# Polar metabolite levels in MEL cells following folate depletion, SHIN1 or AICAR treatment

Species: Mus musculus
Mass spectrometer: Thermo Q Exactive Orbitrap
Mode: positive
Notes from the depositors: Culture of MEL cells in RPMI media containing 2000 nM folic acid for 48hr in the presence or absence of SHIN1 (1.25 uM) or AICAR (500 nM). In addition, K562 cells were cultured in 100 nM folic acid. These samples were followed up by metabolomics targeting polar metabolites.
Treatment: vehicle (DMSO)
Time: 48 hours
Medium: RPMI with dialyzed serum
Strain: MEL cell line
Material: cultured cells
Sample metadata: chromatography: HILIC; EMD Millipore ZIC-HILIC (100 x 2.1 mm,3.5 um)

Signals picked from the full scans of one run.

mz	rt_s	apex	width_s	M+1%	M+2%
240.051	131	1.1e6	6	-	-
257.113	131	7.7e5	12	-	-
206.103	131	6.7e5	9	-	-
285.072	131	5.7e5	23	-	-
731.607	131	5.7e5	43	-	-
236.067	131	5.6e5	9	-	-
842.662	131	5.4e5	50	-	-
320.098	131	5.3e5	23	-	-
275.017	131	4.5e5	4	-	-
128.107	131	4.5e5	10	-	-
340.124	131	4.4e5	9	-	-
472.276	131	4.4e5	10	-	-
261.098	131	4.4e5	9	-	-
252.098	131	3.9e5	7	-	-
346.125	131	3.9e5	14	-	-
316.103	131	3.8e5	10	-	-
285.181	131	3.7e5	9	-	-
484.148	131	3.1e5	4	-	-
320.117	131	2.7e5	4	-	-
360.093	131	2.7e5	10	-	-
270.072	131	2.7e5	4	-	-
410.110	131	2.5e5	4	-	-
513.086	131	2.5e5	7	-	-
491.104	131	1.6e6	7	24	-
343.296	131	7.3e5	10	12	-
271.093	132	2.1e6	13	-	-
280.093	132	1.1e6	6	-	-
266.223	132	9.6e5	7	-	-
343.114	132	6.1e5	10	-	-
272.259	132	6.1e5	13	-	-
329.098	132	5.9e5	13	-	-
517.100	132	5.3e5	7	-	-
241.155	132	5.2e5	17	-	-
534.127	132	4.7e5	7	-	-
286.092	132	4.7e5	13	-	-
252.062	132	4.1e5	6	-	-
277.093	132	4.1e5	7	-	-
301.293	132	4.1e5	14	-	-
271.202	132	3.8e5	10	-	-
428.250	132	3.5e5	7	-	-
390.104	132	3.4e5	7	-	-
327.201	132	3.4e5	7	-	-
363.093	132	3.4e5	7	-	-
432.311	132	3.0e5	9	-	-
278.123	132	2.9e5	9	-	-
309.083	132	2.9e5	4	-	-
461.349	132	2.8e5	13	-	-
271.129	132	2.8e5	7	-	-
414.301	132	2.8e5	6	-	-
326.108	132	2.7e5	9	-	-
280.057	132	2.7e5	4	-	-
338.108	132	2.6e5	9	-	-
383.130	132	3.9e5	4	-	-
121.040	133	1.9e6	7	-	-
239.176	133	1.6e6	11	-	-
139.050	133	1.6e6	9	-	-
114.055	133	1.6e6	11	-	-
169.097	133	1.5e6	9	-	-
135.102	133	1.4e6	6	-	-
264.072	133	1.2e6	5	-	-
241.191	133	1.1e6	9	-	-
314.098	133	1.1e6	10	-	-
132.066	133	1.1e6	10	-	-
253.103	133	9.1e5	7	-	-
785.652	133	8.4e5	43	-	-
200.069	133	7.5e5	7	-	-
275.088	133	6.3e5	16	-	-
138.055	133	5.8e5	6	-	-
168.029	133	5.8e5	7	-	-
286.054	133	5.6e5	6	-	-
301.049	133	5.1e5	4	-	-
252.207	133	5.0e5	9	-	-
291.071	133	4.9e5	4	-	-
253.082	133	4.7e5	7	-	-
327.081	133	4.1e5	11	-	-
450.322	133	3.9e5	9	-	-
372.093	133	3.9e5	7	-	-
397.136	133	3.3e5	6	-	-
308.109	133	3.0e5	4	-	-
365.083	133	2.8e5	7	-	-
266.077	133	2.8e5	6	-	-
352.124	133	2.7e5	9	-	-
325.104	133	2.6e5	9	-	-
267.098	133	2.5e5	6	-	-
368.119	133	2.5e5	7	-	-
274.033	134	6.9e5	8	-	-
365.119	134	5.1e5	9	-	-
280.239	134	3.6e5	7	-	-
301.103	135	1.7e6	10	5	-
283.175	135	1.7e6	5	-	-
144.066	135	1.5e6	7	-	-
319.114	135	1.5e6	9	-	-
156.066	135	1.5e6	7	-	-
272.124	135	1.5e6	5	-	-
212.165	135	1.4e6	7	-	-
102.055	135	1.4e6	17	-	-
287.087	135	1.4e6	18	6	-
317.098	135	1.1e6	17	-	-
241.082	135	1.1e6	30	-	-
226.071	135	1.1e6	7	-	-
161.045	135	1.0e6	7	-	-
254.114	135	9.9e5	9	-	-
266.124	135	9.3e5	8	-	-
272.077	135	9.2e5	35	-	-
281.134	135	9.0e5	6	-	-
196.072	135	8.4e5	7	-	-
430.098	135	7.8e5	7	13	-
304.066	135	7.2e5	6	-	-
304.103	135	7.0e5	12	-	-
313.103	135	6.3e5	9	-	-
285.061	135	5.8e5	6	-	-
349.124	135	5.3e5	10	-	-
345.129	135	5.3e5	7	-	-
389.119	135	5.1e5	6	-	-
336.093	135	4.1e5	6	-	-
306.119	135	3.8e5	11	-	-
470.132	135	3.6e5	4	-	-
359.109	135	3.5e5	16	-	-
314.087	135	3.5e5	6	-	-
384.223	135	3.1e5	4	-	-
369.130	135	2.9e5	4	-	-
327.119	135	2.9e5	7	-	-
276.072	135	1.3e6	9	5	-
350.108	135	3.5e5	9	-	-
287.124	135	3.4e5	7	-	-
265.093	135	3.2e5	6	-	-
534.313	135	3.0e5	7	-	-
305.098	136	1.8e6	8	7	-
205.059	136	1.8e6	11	-	-
267.170	136	1.6e6	6	5	-
315.119	136	1.6e6	7	6	4
227.103	136	1.5e6	13	-	-
240.098	136	1.4e6	9	-	-
212.056	136	1.4e6	20	-	-
237.160	136	1.4e6	7	-	-
148.097	136	1.4e6	6	-	-
216.087	136	1.3e6	17	-	-
164.082	136	1.2e6	7	-	-
197.045	136	1.1e6	7	-	-
204.087	136	1.1e6	9	-	-
424.126	136	1.1e6	4	-	-
239.066	136	1.0e6	13	-	-
118.050	136	9.7e5	7	-	-
123.055	136	9.2e5	13	-	-
285.108	136	9.1e5	12	-	-
255.098	136	8.5e5	7	-	-
303.082	136	8.4e5	8	-	-
300.071	136	8.0e5	11	-	-
283.093	136	7.8e5	9	8	-
326.244	136	7.5e5	6	-	-
208.072	136	6.9e5	9	-	-
440.120	136	6.1e5	6	-	-
225.160	136	5.9e5	6	-	-
276.108	136	5.9e5	11	-	-
328.114	136	5.5e5	22	-	-
334.113	136	5.4e5	16	-	-
528.181	136	5.2e5	6	-	-
376.136	136	4.7e5	6	-	-
281.076	136	4.5e5	6	-	-
490.287	136	4.4e5	4	-	-
296.233	136	4.4e5	7	-	-
314.135	136	4.3e5	6	-	-
261.080	136	4.1e5	6	-	-
305.087	136	4.1e5	4	-	-
493.129	136	4.1e5	6	-	-
327.155	136	4.0e5	4	-	-
140.034	136	3.8e5	6	-	-
296.088	136	3.6e5	11	-	-
344.109	136	3.4e5	4	-	-
400.244	136	3.4e5	4	-	-
282.072	136	3.4e5	4	-	-
269.113	136	3.4e5	9	-	-
333.129	136	3.1e5	4	-	-
263.114	136	3.1e5	4	-	-
277.130	136	3.1e5	4	-	-
423.130	136	3.0e5	4	-	-
361.088	136	3.0e5	4	-	-
256.175	137	2.2e6	4	-	-
325.122	137	9.5e5	4	-	-
446.260	137	8.3e5	3	-	-
316.114	137	8.1e5	15	7	-
340.113	137	7.1e5	6	-	-
378.103	137	6.3e5	8	-	-
271.151	137	6.0e5	7	-	-
303.119	137	5.1e5	26	-	-
312.119	137	4.7e5	16	-	-
357.092	137	4.6e5	7	-	-
342.130	137	4.5e5	10	-	-
271.104	137	4.5e5	9	-	-
326.135	137	4.2e5	6	-	-
363.104	137	3.8e5	6	-	-
417.114	137	3.8e5	7	-	-
429.082	137	2.4e5	6	-	-
256.093	138	2.2e6	9	12	19
277.103	138	2.0e6	17	16	19
246.061	138	1.7e6	11	-	-
217.098	138	1.3e6	9	-	-
227.139	138	1.2e6	24	-	-
134.081	138	1.1e6	9	-	-
254.077	138	1.1e6	10	-	-
207.038	138	9.9e5	9	-	-
402.234	138	9.8e5	4	-	-
298.104	138	9.0e5	16	-	-
196.097	138	8.6e5	10	-	-
88.039	138	8.2e5	30	-	-
213.160	138	8.1e5	6	-	-
815.693	138	7.9e5	57	-	-
369.104	138	7.8e5	9	-	-
330.130	138	7.2e5	18	-	-
341.098	138	6.4e5	10	-	-
91.717	138	6.0e5	13	-	-
128.107	138	5.9e5	17	-	-
380.256	138	5.7e5	6	-	-
388.099	138	5.6e5	13	-	-
249.087	138	5.5e5	9	-	-
284.124	138	5.2e5	21	-	-
703.547	138	4.8e5	10	-	-
836.614	138	4.8e5	9	-	-
219.098	138	4.5e5	7	-	-
345.093	138	3.6e5	9	-	-
293.098	138	3.5e5	12	-	-
269.150	138	3.3e5	7	-	-
362.072	138	3.0e5	6	-	-
362.120	138	2.9e5	4	-	-
296.075	138	2.8e5	6	-	-
358.207	138	3.9e5	7	-	-
137.035	139	1.6e6	12	-	-
259.022	139	1.4e6	10	-	-
648.629	139	1.3e6	37	52	-
188.064	139	1.0e6	12	-	-
212.128	139	7.3e5	13	-	-
168.077	139	7.0e5	12	-	-
728.559	139	4.9e5	30	-	-
230.114	139	4.8e5	6	-	-
769.556	139	3.6e5	13	-	-
281.029	139	3.4e5	23	-	-
416.083	139	3.1e5	14	-	-
311.087	139	2.5e5	19	-	-
391.087	139	2.7e5	6	-	-
466.137	141	8.5e5	7	30	-
799.670	141	6.7e5	49	-	-
463.106	141	5.3e5	10	9	-
342.066	141	4.8e5	7	-	-
461.349	141	4.5e5	4	-	-
870.693	141	3.3e5	14	-	-
274.104	141	2.6e5	7	-	-
494.267	141	2.5e5	14	-	-
115.039	142	1.4e6	13	-	-
126.042	142	1.1e6	10	-	-
174.076	142	8.7e5	22	-	-
184.989	142	6.7e5	7	-	-
236.103	142	6.3e5	16	-	-
794.629	142	5.9e5	7	-	-
217.105	142	4.6e5	9	-	-
807.572	142	4.1e5	10	-	-
720.553	142	4.0e5	6	-	-
373.136	142	3.7e5	7	-	-
716.523	142	3.6e5	6	-	-
754.572	142	3.1e5	7	-	-
254.066	142	3.1e5	4	-	-
284.075	142	3.1e5	9	-	-
348.104	142	2.9e5	10	-	-
117.055	143	2.0e6	22	-	-
262.092	143	1.9e6	35	11	-
333.093	143	5.9e5	17	-	-
245.064	143	5.3e5	22	-	-
776.642	143	4.9e5	24	-	-
140.034	143	4.5e5	6	-	-
116.071	143	3.9e5	14	-	-
331.077	143	3.6e5	12	-	-
287.107	143	3.3e5	12	-	-
100.076	145	1.9e6	13	-	-
147.074	145	1.1e6	13	-	-
212.150	145	8.4e5	13	-	-
167.118	145	6.2e5	17	-	-
190.108	145	6.0e5	17	-	-
276.196	145	4.4e5	14	-	-
196.061	145	4.3e5	16	-	-
198.132	145	3.6e5	7	-	-
794.603	145	3.4e5	7	-	-
466.137	145	1.7e6	4	-	-
172.061	146	1.7e6	32	-	-
324.080	146	1.4e6	17	-	-
199.091	146	6.4e5	13	-	-
343.114	146	4.9e5	14	-	-
305.050	146	4.8e5	13	-	-
233.077	146	4.7e5	16	-	-
201.040	146	4.1e5	13	-	-
223.082	146	3.8e5	12	-	-
233.113	146	3.6e5	16	-	-
87.052	146	3.5e5	7	-	-
87.511	146	3.1e5	6	-	-
325.103	146	2.4e5	4	-	-
292.091	147	2.4e5	16	-	-
195.077	148	1.4e6	13	-	-
199.108	148	1.3e6	27	-	-
184.061	148	1.2e6	29	-	-
331.114	148	9.8e5	27	-	-
313.114	148	5.6e5	18	-	-
252.098	148	4.8e5	22	-	-
348.093	148	4.5e5	24	11	-
224.103	148	4.1e5	7	-	-
307.114	148	3.8e5	19	-	-
146.045	148	3.8e5	12	-	-
222.057	148	3.5e5	12	-	-
324.129	148	3.1e5	12	-	-
242.066	149	2.2e6	24	-	-
194.056	149	1.4e6	12	-	-
139.087	149	1.3e6	12	-	-
222.088	149	1.0e6	16	-	-
182.056	149	6.1e5	13	-	-
195.040	149	5.8e5	12	-	-
176.056	149	5.5e5	19	-	-
206.102	149	5.4e5	10	-	-
212.067	149	5.2e5	12	-	-
188.092	149	5.1e5	10	-	-
182.045	149	4.7e5	19	-	-
237.027	149	4.6e5	10	-	-
211.145	149	4.3e5	20	-	-
174.040	149	4.2e5	13	-	-
263.088	149	4.2e5	10	-	-
142.063	149	4.0e5	10	-	-
174.113	149	3.7e5	12	-	-
202.017	149	3.6e5	12	-	-
321.093	149	3.5e5	14	-	-
281.106	149	3.5e5	13	-	-
724.527	149	3.3e5	6	-	-
294.082	149	3.2e5	14	-	-
159.077	149	3.1e5	13	-	-
154.061	149	3.0e5	6	-	-
264.072	149	2.7e5	12	-	-
228.123	151	1.9e6	16	-	-
308.098	151	1.6e6	12	5	-
172.097	151	9.5e5	14	-	-
178.087	151	6.5e5	14	-	-
166.061	151	6.2e5	13	-	-
124.076	151	6.2e5	13	-	-
195.085	151	5.2e5	13	-	-
263.076	151	5.0e5	12	-	-
200.092	151	4.9e5	10	-	-
202.091	151	4.6e5	20	-	-
244.043	151	3.6e5	10	-	-
156.029	151	3.5e5	10	-	-
225.068	151	3.2e5	6	-	-
323.108	151	2.9e5	16	-	-
340.054	151	2.4e5	12	-	-
184.072	152	2.0e6	24	-	-
148.061	152	1.1e6	10	-	-
143.045	152	9.8e5	12	-	-
128.090	152	6.8e5	10	-	-
123.092	152	6.3e5	10	-	-
760.616	152	5.6e5	14	-	-
116.034	152	5.3e5	7	-	-
177.087	152	4.3e5	9	-	-
256.043	152	4.3e5	17	-	-
192.051	152	3.8e5	10	-	-
154.050	152	3.8e5	20	-	-
125.035	152	3.8e5	9	-	-
303.045	152	3.5e5	7	-	-
358.125	152	9.5e5	12	9	-
259.112	152	4.1e5	22	-	-
302.135	152	3.9e5	13	-	-
212.103	154	1.8e6	23	-	-
271.056	154	1.4e6	12	4	-
198.053	154	1.0e6	10	-	-
115.050	154	5.8e5	13	-	-
144.066	154	4.2e5	17	-	-
186.076	154	4.1e5	10	-	-
140.071	154	4.0e5	16	-	-
260.113	154	3.9e5	14	-	-
337.124	154	3.8e5	7	-	-
326.145	154	3.5e5	10	-	-
338.108	154	3.3e5	10	-	-
736.576	154	3.0e5	7	-	-
87.511	154	2.6e5	14	-	-
280.103	155	2.2e6	17	-	-
198.076	155	1.3e6	20	-	-
277.043	155	5.7e5	13	-	-
128.034	155	5.3e5	17	-	-
149.071	155	4.5e5	9	-	-
293.017	155	3.6e5	12	-	-
270.098	155	3.0e5	10	-	-
249.061	156	1.3e6	11	-	-
145.076	156	8.0e5	10	-	-
307.069	156	7.8e5	6	-	-
381.104	156	5.6e5	7	7	-
156.139	156	4.6e5	22	-	-
787.666	156	4.6e5	17	-	-
168.066	156	4.2e5	17	-	-
358.076	156	2.4e5	7	-	-
333.335	157	1.1e6	30	-	-
302.086	157	5.3e5	11	-	-
309.129	157	2.5e5	9	-	-
197.092	158	1.7e6	21	-	-
229.118	158	1.7e6	20	-	-
138.092	158	8.4e5	11	-	-
200.068	158	7.4e5	16	-	-
251.088	158	6.2e5	17	-	-
265.103	158	4.3e5	11	-	-
258.125	158	4.2e5	4	-	-
